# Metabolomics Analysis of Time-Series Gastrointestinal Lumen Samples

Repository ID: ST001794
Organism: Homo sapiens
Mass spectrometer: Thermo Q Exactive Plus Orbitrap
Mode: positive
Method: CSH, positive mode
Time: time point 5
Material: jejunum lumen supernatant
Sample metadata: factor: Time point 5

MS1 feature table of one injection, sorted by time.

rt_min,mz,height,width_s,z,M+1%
0.93,196.1564,1.0e5,33,-,-
0.94,259.1485,5.2e5,47,-,-
0.94,307.2280,1.9e5,5,-,-
0.95,352.2860,2.5e5,5,1,26
0.95,214.0679,1.3e5,11,-,-
0.95,289.2173,1.2e5,4,-,-
0.95,324.2546,1.1e5,4,-,-
0.95,476.2792,4.5e5,4,1,26
0.95,480.3106,1.4e5,4,-,-
0.97,236.2228,1.5e5,4,-,-
0.98,214.1444,2.8e5,2,-,-
0.98,219.1962,1.8e5,4,-,-
0.98,293.2123,1.3e5,6,-,-
0.98,336.2394,1.2e5,3,-,-
0.98,338.2694,1.1e5,5,-,-
0.99,316.2859,3.6e5,5,1,27
0.99,308.2081,1.1e5,4,-,-
1.00,555.2952,2.9e5,5,1,35
1.00,371.1642,1.8e5,6,-,-
1.00,138.0919,1.2e5,22,-,-
1.01,573.3060,2.5e5,5,1,37
1.01,294.2076,1.4e5,3,-,-
1.02,135.1021,6.1e5,5,-,-
1.02,241.2170,1.2e5,4,-,-
1.02,310.2752,1.9e5,3,-,-
1.03,265.2174,4.4e5,3,1,24
1.03,214.1130,1.1e5,12,-,-
1.04,123.5789,2.6e5,5,-,-
1.04,123.5818,1.8e5,5,-,-
1.05,304.3010,4.1e5,4,1,28
1.05,590.3240,2.1e5,4,1,33
1.05,584.2960,1.9e5,5,1,17
1.05,315.1969,2.4e5,4,1,30
1.05,198.1967,1.3e5,20,-,-
1.05,214.9577,1.1e5,15,-,-
1.05,213.2283,1.1e5,4,-,-
1.06,372.3120,2.7e5,4,1,13
1.06,422.3284,1.9e5,5,1,36
1.06,329.3175,1.4e5,3,-,-
1.06,163.0759,1.2e5,4,-,-
1.07,267.1731,3.5e5,4,1,12
1.07,238.2539,1.2e5,3,-,-
1.07,355.2853,1.1e5,4,-,-
1.08,566.3241,6.5e5,4,1,31
1.08,701.3748,4.0e5,4,1,37
1.08,388.2133,2.2e5,4,1,34
1.08,560.3816,1.2e5,3,-,-
1.08,136.0829,9.8e4,3,-,-
1.08,532.3499,6.5e5,4,1,29
1.08,537.3053,5.3e5,4,1,33
1.09,353.2700,3.3e5,4,1,12
1.09,416.3385,2.9e5,4,1,30
1.09,393.2626,2.5e5,5,-,-
1.09,130.0829,2.1e5,4,-,-
1.09,214.1095,1.9e5,26,-,-
1.09,610.3119,1.7e5,3,-,-
1.09,196.1598,1.4e5,6,-,-
1.09,599.3220,1.3e5,4,-,-
1.09,130.0860,1.3e5,4,-,-
1.09,184.0746,1.0e5,4,-,-
1.11,135.1021,5.5e5,3,-,-
1.11,640.3477,1.1e5,3,-,-
1.12,412.3226,4.4e5,4,1,39
1.12,196.1789,1.4e5,31,-,-
1.12,478.2948,4.3e5,4,1,30
1.12,226.9521,2.0e5,7,-,-
1.13,335.1267,2.8e5,2,1,24
1.13,485.2895,2.0e5,5,-,-
1.13,166.0981,1.1e5,12,-,-
1.14,313.1447,5.0e5,3,1,26
1.14,214.1450,3.4e5,7,-,-
1.15,312.2546,1.0e5,5,-,-
1.15,436.3437,1.7e5,35,-,-
1.15,196.1619,1.3e5,6,-,-
1.16,504.3076,5.6e5,4,1,26
1.16,467.2789,1.2e5,5,-,-
1.17,696.4189,7.3e5,3,1,36
1.17,701.3747,5.1e5,4,1,38
1.17,340.2857,4.6e5,4,-,-
1.17,200.1928,1.4e5,48,-,-
1.17,508.3416,1.0e5,5,-,-
1.17,740.2696,9.9e4,5,-,-
1.18,277.2173,5.9e5,4,1,17
1.18,570.3580,3.9e5,3,1,35
1.18,537.3050,3.7e5,3,-,-
1.18,214.0359,3.6e5,7,-,-
1.18,678.2992,1.3e5,2,-,-
1.19,520.5665,2.2e5,2,-,-
1.19,600.2830,2.1e5,3,1,20
1.19,130.3368,2.0e5,3,-,-
1.19,296.2597,1.8e5,19,-,-
1.19,578.3962,1.7e5,2,-,-
1.19,539.3147,1.6e5,4,-,-
1.19,672.2818,9.8e4,2,-,-
1.19,466.2946,7.1e5,3,1,23
1.19,130.0860,6.9e5,3,-,-
1.19,318.3016,6.8e5,4,1,26
1.19,610.3120,6.0e5,3,1,33
1.19,295.2279,5.4e5,5,1,18
1.19,604.2941,3.4e5,3,1,31
